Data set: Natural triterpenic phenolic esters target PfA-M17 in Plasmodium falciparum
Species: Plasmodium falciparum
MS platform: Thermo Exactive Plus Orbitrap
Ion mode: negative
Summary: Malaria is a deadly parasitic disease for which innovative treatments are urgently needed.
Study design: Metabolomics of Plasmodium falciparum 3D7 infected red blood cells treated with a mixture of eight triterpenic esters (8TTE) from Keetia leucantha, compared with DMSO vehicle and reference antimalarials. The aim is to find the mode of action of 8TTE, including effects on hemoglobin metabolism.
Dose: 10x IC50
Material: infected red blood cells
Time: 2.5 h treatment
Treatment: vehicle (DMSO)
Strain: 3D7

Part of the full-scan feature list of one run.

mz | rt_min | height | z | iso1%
404.226 | 19.50 | 7.1e5 | - | -
582.410 | 19.50 | 5.7e5 | - | -
564.400 | 19.50 | 5.7e5 | - | -
591.437 | 19.50 | 4.9e5 | - | -
373.219 | 19.50 | 4.4e5 | - | -
618.447 | 19.51 | 7.9e5 | - | -
555.400 | 19.51 | 5.0e5 | - | -
624.494 | 19.51 | 4.4e5 | - | -
745.512 | 19.51 | 4.3e5 | - | -
279.159 | 19.52 | 3.7e6 | 1 | 17
355.259 | 19.52 | 2.6e6 | 1 | 22
609.457 | 19.52 | 2.5e6 | 1 | 36
536.369 | 19.52 | 2.4e6 | 1 | 33
409.270 | 19.52 | 2.0e6 | 1 | 23
349.249 | 19.52 | 1.7e6 | 1 | 20
280.179 | 19.52 | 1.4e6 | - | -
354.264 | 19.52 | 7.7e5 | - | -
597.411 | 19.52 | 7.7e5 | - | -
590.416 | 19.52 | 6.5e5 | - | -
589.384 | 19.52 | 5.7e5 | - | -
606.411 | 19.52 | 4.9e5 | - | -
258.170 | 19.52 | 4.5e5 | - | -
286.202 | 19.53 | 3.5e6 | 1 | 16
294.207 | 19.53 | 2.3e6 | 1 | 18
633.447 | 19.53 | 2.2e6 | 1 | 35
636.530 | 19.53 | 2.0e6 | - | -
422.290 | 19.53 | 1.3e6 | 1 | 24
644.463 | 19.53 | 1.1e6 | 1 | 36
453.369 | 19.53 | 1.0e6 | 1 | 24
598.442 | 19.53 | 8.6e5 | 1 | 36
265.180 | 19.53 | 7.3e5 | - | -
471.379 | 19.53 | 7.3e5 | - | -
295.238 | 19.53 | 7.2e5 | - | -
648.458 | 19.53 | 6.2e5 | - | -
447.133 | 19.53 | 5.4e5 | - | -
371.218 | 19.53 | 5.3e5 | - | -
469.327 | 19.53 | 4.6e5 | - | -
316.227 | 19.54 | 1.8e6 | 1 | 18
293.187 | 19.54 | 1.4e6 | - | -
619.431 | 19.54 | 9.0e5 | - | -
372.212 | 19.54 | 7.0e5 | - | -
350.233 | 19.56 | 4.6e6 | 1 | 22
385.306 | 19.56 | 3.9e6 | 1 | 22
318.228 | 19.56 | 2.1e6 | 1 | 17
370.214 | 19.56 | 2.0e6 | - | -
661.551 | 19.56 | 1.9e6 | 1 | 47
332.222 | 19.56 | 1.8e6 | 1 | 23
410.254 | 19.56 | 1.3e6 | 1 | 24
441.405 | 19.56 | 1.2e6 | 1 | 27
637.534 | 19.56 | 7.9e5 | - | -
747.562 | 19.56 | 4.7e5 | - | -
386.210 | 19.57 | 9.2e5 | - | -
427.353 | 19.57 | 6.7e5 | - | -
258.207 | 19.57 | 6.3e5 | - | -
466.364 | 19.57 | 4.7e5 | - | -
275.128 | 19.57 | 4.6e5 | - | -
577.385 | 19.57 | 4.5e5 | - | -
346.223 | 19.57 | 3.2e6 | 1 | 19
371.254 | 19.57 | 2.6e6 | - | -
316.248 | 19.57 | 1.4e6 | 1 | 23
677.545 | 19.57 | 4.5e5 | - | -
278.175 | 19.58 | 3.8e6 | 1 | 19
326.197 | 19.58 | 2.8e6 | - | -
325.249 | 19.58 | 1.7e6 | 1 | 21
335.210 | 19.58 | 1.7e6 | - | -
306.207 | 19.58 | 1.1e6 | - | -
322.238 | 19.58 | 1.0e6 | - | -
305.207 | 19.58 | 5.3e5 | - | -
526.385 | 19.58 | 4.4e5 | - | -
368.207 | 19.58 | 4.4e5 | - | -
329.244 | 19.59 | 4.1e6 | 1 | 18
347.233 | 19.59 | 1.2e6 | 1 | 23
400.233 | 19.59 | 1.1e6 | 1 | 26
392.243 | 19.59 | 1.0e6 | - | -
413.265 | 19.59 | 9.3e5 | - | -
285.125 | 19.59 | 9.2e5 | - | -
334.178 | 19.59 | 8.1e5 | - | -
364.212 | 19.59 | 7.8e5 | - | -
334.202 | 19.59 | 6.4e5 | - | -
361.226 | 19.59 | 5.9e5 | - | -
337.207 | 19.59 | 5.6e5 | - | -
542.478 | 19.59 | 4.9e5 | - | -
293.223 | 19.59 | 4.5e5 | - | -
404.262 | 19.59 | 4.3e5 | - | -
389.244 | 19.60 | 1.5e6 | 1 | 21
306.183 | 19.60 | 1.1e6 | - | -
341.196 | 19.60 | 1.1e6 | - | -
373.222 | 19.60 | 7.9e5 | - | -
497.358 | 19.60 | 5.5e5 | - | -
412.317 | 19.60 | 4.8e5 | - | -
316.168 | 19.61 | 2.2e6 | 1 | 18
464.300 | 19.61 | 9.8e5 | - | -
407.267 | 19.61 | 4.4e5 | - | -
563.405 | 19.62 | 3.7e6 | 1 | 32
358.259 | 19.62 | 3.1e6 | 1 | 19
593.416 | 19.62 | 2.9e6 | 1 | 33
575.405 | 19.62 | 2.6e6 | 1 | 35
521.358 | 19.62 | 2.4e6 | 1 | 39
384.238 | 19.62 | 1.7e6 | 1 | 24
589.421 | 19.62 | 1.5e6 | 1 | 26
594.447 | 19.62 | 1.3e6 | 1 | 36
561.389 | 19.62 | 1.3e6 | - | -
336.217 | 19.62 | 1.1e6 | - | -
579.400 | 19.62 | 1.1e6 | - | -
549.390 | 19.62 | 8.7e5 | - | -
580.432 | 19.62 | 8.4e5 | - | -
436.306 | 19.62 | 7.2e5 | - | -
357.191 | 19.62 | 7.1e5 | - | -
579.473 | 19.62 | 7.0e5 | - | -
431.311 | 19.62 | 6.6e5 | - | -
477.332 | 19.62 | 6.2e5 | - | -
662.473 | 19.62 | 5.7e5 | - | -
377.244 | 19.62 | 5.5e5 | - | -
579.437 | 19.62 | 5.0e5 | - | -
591.400 | 19.62 | 4.9e5 | - | -
649.442 | 19.62 | 4.7e5 | - | -
440.301 | 19.62 | 4.6e5 | - | -
489.332 | 19.62 | 4.6e5 | - | -
400.317 | 19.62 | 4.3e5 | - | -
509.358 | 19.63 | 2.0e6 | 1 | 27
577.421 | 19.63 | 2.0e6 | 1 | 31
581.416 | 19.63 | 1.9e6 | 1 | 37
386.254 | 19.63 | 1.7e6 | 1 | 24
403.259 | 19.63 | 1.5e6 | - | -
565.421 | 19.63 | 1.4e6 | 1 | 38
424.306 | 19.63 | 1.3e6 | - | -
507.342 | 19.63 | 9.1e5 | - | -
430.299 | 19.63 | 7.7e5 | - | -
276.196 | 19.63 | 7.1e5 | - | -
331.223 | 19.63 | 6.7e5 | - | -
567.473 | 19.63 | 6.4e5 | - | -
387.249 | 19.63 | 5.9e5 | - | -
523.374 | 19.63 | 5.8e5 | - | -
417.332 | 19.63 | 5.2e5 | - | -
343.225 | 19.64 | 8.8e5 | - | -
553.421 | 19.64 | 8.2e5 | - | -
438.285 | 19.64 | 7.3e5 | - | -
607.504 | 19.65 | 4.5e6 | 1 | 40
338.233 | 19.65 | 1.7e6 | 1 | 26
350.280 | 19.65 | 7.5e5 | - | -
473.217 | 19.66 | 2.1e6 | 1 | 26
662.582 | 19.66 | 9.3e5 | 1 | 51
373.225 | 19.66 | 8.1e5 | - | -
635.535 | 19.66 | 4.8e5 | - | -
318.206 | 19.66 | 4.5e5 | - | -
510.226 | 19.67 | 1.8e6 | 1 | 27
611.535 | 19.67 | 1.3e6 | 1 | 40
696.588 | 19.67 | 8.3e5 | - | -
692.556 | 19.67 | 8.2e5 | 1 | 43
704.556 | 19.67 | 7.4e5 | - | -
394.306 | 19.67 | 4.5e5 | - | -
457.400 | 19.67 | 4.5e5 | - | -
595.504 | 19.68 | 3.4e6 | 1 | 35
626.546 | 19.68 | 3.0e6 | 1 | 36
597.520 | 19.68 | 2.6e6 | 1 | 43
440.337 | 19.68 | 1.4e6 | - | -
290.175 | 19.68 | 1.2e6 | - | -
664.561 | 19.68 | 1.0e6 | 1 | 37
625.514 | 19.68 | 9.3e5 | 1 | 41
593.525 | 19.68 | 9.1e5 | - | -
680.593 | 19.68 | 8.6e5 | - | -
585.520 | 19.68 | 8.2e5 | - | -
408.308 | 19.68 | 7.9e5 | - | -
473.347 | 19.68 | 4.3e5 | - | -
432.330 | 19.69 | 2.7e6 | 1 | 20
357.311 | 19.69 | 1.5e6 | 1 | 18
431.333 | 19.69 | 1.4e6 | - | -
386.327 | 19.69 | 9.1e5 | - | -
402.338 | 19.69 | 8.3e5 | - | -
576.509 | 19.69 | 6.9e5 | - | -
678.577 | 19.69 | 6.5e5 | - | -
485.431 | 19.69 | 6.5e5 | - | -
649.551 | 19.69 | 6.3e5 | - | -
553.457 | 19.69 | 6.1e5 | - | -
452.337 | 19.69 | 5.3e5 | - | -
640.525 | 19.69 | 5.3e5 | - | -
610.550 | 19.69 | 4.7e5 | - | -
651.530 | 19.69 | 4.3e5 | - | -
627.530 | 19.70 | 3.0e6 | 1 | 40
356.243 | 19.70 | 2.4e6 | 1 | 18
427.316 | 19.70 | 1.6e6 | 1 | 25
403.272 | 19.70 | 1.4e6 | - | -
640.562 | 19.70 | 1.4e6 | 1 | 51
362.281 | 19.70 | 1.1e6 | - | -
555.473 | 19.70 | 1.0e6 | 1 | 39
480.343 | 19.70 | 7.6e5 | - | -
304.168 | 19.70 | 7.5e5 | - | -
573.483 | 19.70 | 6.5e5 | - | -
676.488 | 19.70 | 5.9e5 | - | -
329.207 | 19.70 | 5.8e5 | - | -
642.541 | 19.70 | 5.6e5 | - | -
710.567 | 19.70 | 5.3e5 | - | -
424.353 | 19.70 | 4.3e5 | - | -
373.270 | 19.71 | 3.2e6 | - | -
349.225 | 19.71 | 3.0e6 | - | -
439.353 | 19.71 | 2.5e6 | 1 | 28
285.217 | 19.71 | 1.7e6 | - | -
328.248 | 19.71 | 1.6e6 | - | -
421.270 | 19.71 | 1.5e6 | 1 | 28
375.249 | 19.71 | 9.4e5 | - | -
